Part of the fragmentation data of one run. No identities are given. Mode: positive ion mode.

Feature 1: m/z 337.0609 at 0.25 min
132.002 4
138.052 2
146.018 2
160.039 1
165.062 1
175.043 1
178.007 2
179.009 1
203.075 6
204.025 11
217.054 2
221.086 3
233.052 4
247.068 3
261.045 1
279.059 7
293.068 2
337.062 100

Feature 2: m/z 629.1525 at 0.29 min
315.080 11
337.062 100
338.064 11
339.066 2
629.152 8

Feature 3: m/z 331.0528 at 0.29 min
140.003 2
166.081 3
176.062 2
198.005 2
199.042 2
199.074 4
203.051 2
214.038 2
225.057 7
243.066 9
245.036 2
269.043 5
279.027 2
280.078 2
287.054 11
288.060 5
305.066 13
331.051 100

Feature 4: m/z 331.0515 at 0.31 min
121.003 2
125.104 3
163.055 2
164.030 2
174.008 2
183.047 2
190.042 2
194.044 2
206.036 3
213.054 2
225.054 5
243.067 9
261.059 4
269.038 4
273.047 2
287.054 14
305.067 15
331.054 100

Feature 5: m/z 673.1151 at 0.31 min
80.949 4
278.046 4
293.104 5
315.080 68
316.082 9
331.056 7
337.019 3
337.063 81
338.064 7
340.067 4
379.001 6
381.023 27
382.027 6
382.117 4
418.982 5
496.558 4
632.054 8
673.119 100

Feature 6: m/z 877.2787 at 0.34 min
132.065 3
160.062 11
293.097 100
294.103 12
295.102 4
315.079 3

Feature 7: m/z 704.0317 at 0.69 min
218.050 11
486.840 5
520.701 6
571.504 7
578.776 7
589.151 6
602.015 8
632.580 5
637.617 6
641.875 10
643.905 7
644.011 100
644.911 5
645.029 16
645.945 6
646.006 5
682.881 6
685.574 7

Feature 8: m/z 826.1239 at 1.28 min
141.056 15
203.049 20
205.099 28
206.098 9
318.200 8
393.977 8
435.849 15
475.977 10
528.902 8
537.693 10
621.871 8
621.981 16
622.038 100
623.038 19
661.875 8
705.975 8
717.287 8
720.718 8

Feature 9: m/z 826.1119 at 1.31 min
88.995 10
188.070 66
203.049 11
204.062 16
205.095 17
300.826 9
331.948 7
373.811 10
393.970 7
446.017 10
595.894 10
618.017 10
622.025 100
623.026 37
638.784 8
644.004 21
708.098 10
782.830 14

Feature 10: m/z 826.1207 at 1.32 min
188.070 14
205.096 39
359.971 5
411.977 6
435.979 5
504.020 5
579.051 7
604.763 7
622.033 100
623.017 12
644.020 6
670.017 4
687.468 5
701.376 4
708.973 4
739.988 6
752.806 4
766.771 4

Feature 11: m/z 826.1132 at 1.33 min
118.062 4
135.006 5
188.070 22
189.069 6
205.043 4
205.100 18
206.100 11
249.064 4
331.953 8
511.036 4
540.016 4
558.033 6
616.434 5
622.030 100
623.033 20
644.008 8
713.982 5
785.880 5

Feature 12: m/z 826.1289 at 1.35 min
188.069 14
189.074 7
203.049 9
203.995 4
205.096 14
249.066 7
270.001 3
374.955 4
498.925 3
589.329 3
622.027 100
623.041 7
644.011 11
698.378 5
698.916 3
728.323 4
730.745 3
745.067 5

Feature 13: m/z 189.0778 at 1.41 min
118.065 33
120.020 5
143.076 7
144.081 34
145.080 6
146.059 100
147.067 18
148.066 6
170.060 14

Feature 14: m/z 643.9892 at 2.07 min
132.983 39
224.025 100
255.076 36
383.900 40
384.136 44
400.743 46
408.888 44
416.849 29
438.939 40
452.799 47
458.951 57
462.813 31
495.897 56
514.970 49
522.002 56
567.923 39
596.764 46

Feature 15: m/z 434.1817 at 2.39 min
90.059 9
123.845 11
162.916 9
165.021 11
199.109 26
256.023 8
258.149 9
259.150 8
317.901 6
372.836 6
372.932 5
397.196 10
432.264 5
434.184 100

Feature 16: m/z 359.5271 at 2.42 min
120.080 100
157.100 43
161.102 20
175.122 34
179.098 18
184.111 34
210.124 55
217.136 36
254.142 33
254.169 35
259.069 16
305.157 18
318.156 19
322.185 53
327.176 16
329.672 20
329.757 21
330.162 21

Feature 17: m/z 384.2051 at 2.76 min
135.007 8
142.968 8
177.112 10
329.005 18
342.169 14
365.195 9
366.892 7
379.103 13
384.202 100

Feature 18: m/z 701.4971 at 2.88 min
225.273 3
348.849 4
417.005 3
446.923 4
452.783 3
478.863 3
486.875 4
510.752 4
522.453 4
551.435 4
576.763 4
589.103 4
644.013 100
645.022 9
655.984 4
678.488 4
699.006 3
701.492 33

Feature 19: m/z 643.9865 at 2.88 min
277.193 66
302.982 61
306.953 100
337.252 66
349.838 74
382.771 87
384.289 74
386.795 74
393.212 61
412.282 63
438.935 63
448.732 84
507.032 58
520.987 79
552.920 68
587.236 71
587.864 68
605.984 87

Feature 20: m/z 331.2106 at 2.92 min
120.079 11
135.000 8
195.000 7
223.042 6
254.190 6
283.137 6
329.153 7
331.211 100

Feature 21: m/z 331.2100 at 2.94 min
83.020 5
149.072 11
167.887 9
210.902 9
235.117 11
236.045 12
248.913 8
255.118 5
266.073 9
273.062 9
283.057 5
283.097 12
285.191 10
286.153 5
290.109 8
329.196 19
331.211 100

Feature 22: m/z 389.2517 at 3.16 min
133.974 9
151.030 10
158.997 10
195.085 9
208.776 8
234.887 7
280.218 19
300.015 9
304.083 12
315.113 10
332.954 8
339.030 7
357.193 8
358.188 8
373.763 12
387.145 12
387.206 9
389.250 100

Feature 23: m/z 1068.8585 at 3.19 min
159.091 25
186.071 20
204.088 63
274.095 39
866.664 24
890.799 24
921.802 21
959.583 30
991.815 25
1016.690 20
1021.551 20
1021.899 29
1025.927 21
1050.472 19
1056.503 28
1056.567 20
1058.942 21
1068.847 100

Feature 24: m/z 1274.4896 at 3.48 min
86.095 15
358.167 13
366.143 11
462.218 11
684.853 13
1044.516 13
1150.106 11
1156.770 16
1199.027 14
1226.452 14
1228.313 13
1242.418 11
1243.131 10
1247.410 11
1247.964 15
1262.757 12
1267.128 14
1274.487 100

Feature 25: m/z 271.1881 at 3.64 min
150.932 5
156.108 13
176.943 9
195.142 7
235.153 9
252.202 10
252.879 6
253.176 9
255.155 14
271.189 100

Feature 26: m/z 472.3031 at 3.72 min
231.138 13
248.984 8
272.173 7
302.944 7
308.790 10
313.127 8
350.871 11
357.995 10
379.891 9
389.406 10
409.406 5
410.134 10
425.932 7
472.307 100

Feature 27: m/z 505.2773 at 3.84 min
129.978 8
219.178 8
268.916 8
329.246 100
330.262 20
335.086 10
335.818 6
390.849 7
394.966 16
405.971 10
412.171 7
434.924 12
444.288 8
449.005 9
462.327 9
487.270 10
502.195 13
505.282 92

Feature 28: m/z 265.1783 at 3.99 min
84.959 5
184.876 11
184.889 12
219.983 9
222.882 10
265.179 100

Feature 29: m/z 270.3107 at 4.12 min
150.974 47
186.223 100
193.075 51
214.180 39
244.900 19
254.237 30

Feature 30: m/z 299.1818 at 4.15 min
121.104 11
230.876 10
233.903 11
236.875 5
244.012 15
253.184 10
257.127 7
280.236 7
299.180 100

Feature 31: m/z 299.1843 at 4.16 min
95.050 10
156.891 5
189.869 5
235.874 5
253.909 6
263.232 6
299.181 100

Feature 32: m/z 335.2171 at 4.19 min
199.896 100
202.857 93
266.848 70

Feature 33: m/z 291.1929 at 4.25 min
84.958 12
128.984 9
208.962 12
220.048 7
260.044 11
270.893 8
275.195 9
283.733 5
284.929 10
291.195 100

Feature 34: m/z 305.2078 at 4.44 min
135.927 4
151.941 6
156.887 9
184.888 4
210.882 6
222.859 4
223.862 4
280.860 7
282.947 3
294.899 9
305.211 100

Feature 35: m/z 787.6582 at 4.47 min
101.074 5
124.998 3
159.090 4
166.062 4
170.113 4
184.073 100
190.903 4
244.972 5
351.811 5
393.668 3
397.318 4
505.080 3
531.446 3
649.888 4
666.442 3
707.425 4
744.897 4
787.651 5

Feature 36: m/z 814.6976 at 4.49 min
184.072 100
221.111 5
237.115 6
341.089 5
501.597 5
660.555 6
666.657 7
667.548 5
703.540 5
714.789 5
739.517 5
751.738 6
762.444 7
771.582 5
773.376 5
790.679 5
812.621 7
814.695 34

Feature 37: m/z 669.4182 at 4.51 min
138.022 8
279.096 10
347.152 9
467.776 8
524.772 9
570.638 8
578.684 8
616.093 8
617.019 8
622.030 61
625.642 8
639.388 8
644.038 9
647.055 8
666.117 10
666.931 9
667.279 9
669.417 100

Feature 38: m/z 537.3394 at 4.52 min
163.099 8
195.135 12
279.128 6
311.796 12
374.966 5
379.096 8
388.688 6
397.905 12
426.736 6
428.811 8
453.868 8
465.234 9
473.495 12
497.094 9
499.315 6
513.692 8
521.883 5
537.342 100

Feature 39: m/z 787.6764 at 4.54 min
184.073 100
186.091 3
340.756 4
361.150 3
433.934 3
462.303 2
514.737 3
517.615 3
558.901 3
595.172 3
603.526 4
681.453 3
697.959 2
702.569 2
712.229 3
730.729 5
768.064 2
785.577 3

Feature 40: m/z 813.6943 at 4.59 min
86.096 3
166.066 4
184.073 100
185.076 13
290.039 4
395.113 4
397.161 3
463.860 3
615.394 4
633.785 3
640.437 4
709.025 3
726.185 3
750.516 3
810.592 6
810.682 5
811.705 3
813.682 35

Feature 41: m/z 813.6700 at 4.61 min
166.065 5
173.128 5
184.072 100
185.084 5
330.728 4
368.806 4
437.749 4
448.988 6
463.182 4
471.210 5
496.035 6
564.540 8
609.092 4
627.552 5
637.492 4
700.967 5
759.534 4
795.681 5

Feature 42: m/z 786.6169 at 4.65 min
184.074 100
184.239 2
185.078 3
483.714 2
487.049 3
533.613 3
610.640 2
702.509 2
751.097 2
757.361 2

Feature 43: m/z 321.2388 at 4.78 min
80.024 9
126.100 6
151.955 8
184.889 10
300.102 6
319.220 30
321.237 100

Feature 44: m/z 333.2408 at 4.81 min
131.962 5
175.158 3
180.922 5
225.053 4
240.271 6
258.866 3
308.906 3
331.219 4
331.260 4
331.670 3
333.241 100

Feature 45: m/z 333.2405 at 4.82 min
95.085 6
167.995 8
247.831 7
273.883 7
284.812 7
295.898 7
309.871 4
331.310 7
333.241 100

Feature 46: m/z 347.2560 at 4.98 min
157.003 8
183.010 9
187.999 9
217.995 8
245.198 6
302.022 29
302.844 6
305.168 6
319.259 10
319.884 15
324.123 7
345.244 6
347.256 100

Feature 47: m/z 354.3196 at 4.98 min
83.091 9
95.016 12
97.105 13
99.988 10
113.074 10
114.097 12
115.970 23
117.070 13
121.062 10
131.089 15
137.098 12
141.981 13
189.169 11
233.092 12
293.247 13
331.302 100
332.306 20
354.316 31

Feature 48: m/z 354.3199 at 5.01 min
77.003 21
85.100 11
95.019 13
97.098 15
98.103 14
99.054 12
113.077 24
118.071 11
147.087 15
293.138 12
295.285 22
313.289 37
314.293 14
331.195 13
331.305 76
332.302 38
352.301 11
354.321 100

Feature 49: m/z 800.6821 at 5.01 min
146.089 4
164.005 4
184.072 100
186.077 4
207.050 3
313.159 3
411.134 3
454.877 3
495.134 3
501.138 3
537.469 3
579.865 3
637.877 3
710.938 3
716.313 3
739.671 3
797.648 7
800.671 7

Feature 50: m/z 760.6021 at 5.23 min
86.095 2
184.073 100
185.076 4
757.623 3
758.570 19

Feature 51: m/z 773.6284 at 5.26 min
124.085 3
143.000 3
184.072 100
185.080 9
268.132 3
287.143 6
321.848 3
340.917 3
391.169 5
417.291 5
492.059 3
637.759 3
675.707 3
719.484 3
725.858 3
770.583 3
771.484 3
771.592 3

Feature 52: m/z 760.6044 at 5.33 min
184.073 100
185.074 6
758.570 6

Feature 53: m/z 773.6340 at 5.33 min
184.074 100
185.077 4
186.073 5
233.045 3
279.231 2
442.319 2
446.287 3
567.247 3
619.591 5
633.658 3
635.656 3
647.561 3
696.550 4
702.603 3
710.887 3
715.971 4
730.961 2
767.150 3

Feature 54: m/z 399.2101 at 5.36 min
79.054 10
102.946 10
129.053 8
184.074 11
204.025 9
227.028 9
239.210 12
264.276 10
333.830 8
335.826 11
351.168 8
363.337 7
366.920 7
377.269 11
378.006 8
379.309 11
380.302 7
399.214 100

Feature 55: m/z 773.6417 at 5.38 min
125.003 5
184.073 100
185.077 6
187.107 3
204.085 3
279.145 3
305.252 4
386.816 4
474.171 3
531.035 3
562.460 4
565.396 3
638.704 4
663.437 3
695.710 4
700.714 3
770.605 5
771.607 6

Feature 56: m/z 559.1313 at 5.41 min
215.010 5
224.066 13
227.025 5
281.053 5
281.175 18
283.197 6
300.080 8
301.179 5
301.215 48
302.217 14
310.943 7
339.252 22
347.108 5
357.069 10
386.738 6
522.307 9
557.393 10
559.133 100

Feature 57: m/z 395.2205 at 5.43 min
156.976 16
177.005 32
181.048 25
184.073 46
187.025 21
199.029 26
216.042 25
227.062 16
313.168 27
315.153 23
331.182 79
332.174 24
333.176 32
349.192 100
351.190 22
367.201 85
369.199 20
372.204 45

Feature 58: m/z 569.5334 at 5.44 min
111.077 9
133.099 9
139.077 14
184.068 10
191.147 10
230.987 9
281.295 10
299.298 11
310.313 25
311.309 18
312.308 9
413.788 10
418.251 11
471.154 10
476.505 12
551.522 12
566.590 10
569.532 100

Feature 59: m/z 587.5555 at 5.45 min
135.116 7
159.064 7
160.031 7
170.995 6
208.176 7
217.196 7
235.092 6
239.081 23
281.249 9
337.175 12
361.229 13
389.969 8
506.357 12
507.376 6
549.291 7
561.120 8
585.414 13
587.548 100

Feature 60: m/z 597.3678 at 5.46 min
83.083 12
162.916 11
184.087 17
285.115 13
302.128 14
340.197 11
371.187 17
375.179 11
388.209 11
391.199 100
392.200 13
405.095 13
428.301 12
435.307 21
478.420 11
531.750 16
577.548 24
595.520 19

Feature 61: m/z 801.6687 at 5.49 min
184.072 100
185.075 6
186.081 2
799.669 17

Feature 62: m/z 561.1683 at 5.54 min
139.113 21
250.797 19
262.902 21
267.268 18
281.264 22
282.276 34
283.186 24
299.308 38
310.313 48
325.124 18
339.252 100
340.255 24
341.306 28
455.100 21
461.317 19
559.368 27
559.418 32
559.509 29

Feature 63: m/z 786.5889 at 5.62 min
184.073 100
185.075 6
786.599 35

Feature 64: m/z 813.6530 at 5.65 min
124.998 2
184.073 100
185.076 6
810.615 3

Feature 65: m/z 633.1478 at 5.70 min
123.008 5
223.074 4
269.139 4
286.825 6
299.076 5
303.063 5
306.822 4
355.069 4
356.082 4
357.069 14
371.103 8
373.109 6
393.741 4
447.141 4
454.964 4
489.399 4
539.277 5
633.152 100

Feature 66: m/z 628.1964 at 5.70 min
207.029 10
223.062 53
225.044 22
266.997 19
281.052 13
297.083 18
299.067 16
301.064 15
355.070 47
356.072 23
357.065 11
371.101 100
373.098 13
374.125 10
383.332 11
391.198 10
429.086 18
445.125 21

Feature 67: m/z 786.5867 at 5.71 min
184.073 100
185.077 8

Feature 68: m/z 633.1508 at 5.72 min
190.903 4
225.063 9
241.081 2
253.097 2
268.972 2
355.067 4
357.065 6
365.155 3
371.094 6
372.108 3
373.098 14
374.101 4
409.209 2
448.116 4
456.383 2
548.807 4
590.309 3
633.149 100

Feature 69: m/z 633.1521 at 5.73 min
162.057 5
167.054 8
287.161 6
294.948 6
299.081 6
300.140 7
331.075 6
354.232 5
354.281 5
357.072 20
360.019 5
373.101 12
486.053 6
548.615 6
552.987 6
630.236 8
631.434 7
633.148 100

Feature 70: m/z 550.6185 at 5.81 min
140.065 35
141.037 55
213.035 35
274.999 36
281.277 46
309.137 35
337.175 35
344.790 40
348.190 44
354.273 41
365.191 35
380.257 33
381.296 44
413.371 33
503.104 36
509.369 36
515.465 100
535.409 45

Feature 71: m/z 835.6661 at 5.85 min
148.939 10
182.893 13
184.072 85
258.903 11
330.170 10
361.276 10
381.157 9
646.022 10
651.472 9
652.596 19
653.586 16
654.619 14
663.649 9
708.072 10
776.588 47
777.590 13
831.710 10
835.674 100

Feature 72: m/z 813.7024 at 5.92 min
184.073 100
185.074 5
810.594 4
810.658 2
811.588 3

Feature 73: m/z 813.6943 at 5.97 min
184.073 100
185.076 6
810.602 3
813.682 18

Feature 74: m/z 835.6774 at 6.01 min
146.981 9
184.075 29
226.948 8
284.811 7
347.256 7
555.908 7
575.502 7
582.670 7
621.248 7
652.599 23
653.602 11
695.662 7
737.553 7
776.537 10
776.583 17
777.604 19
833.670 11
835.670 100

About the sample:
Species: Homo sapiens
Mass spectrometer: maXis
Title: DrugMetabolism
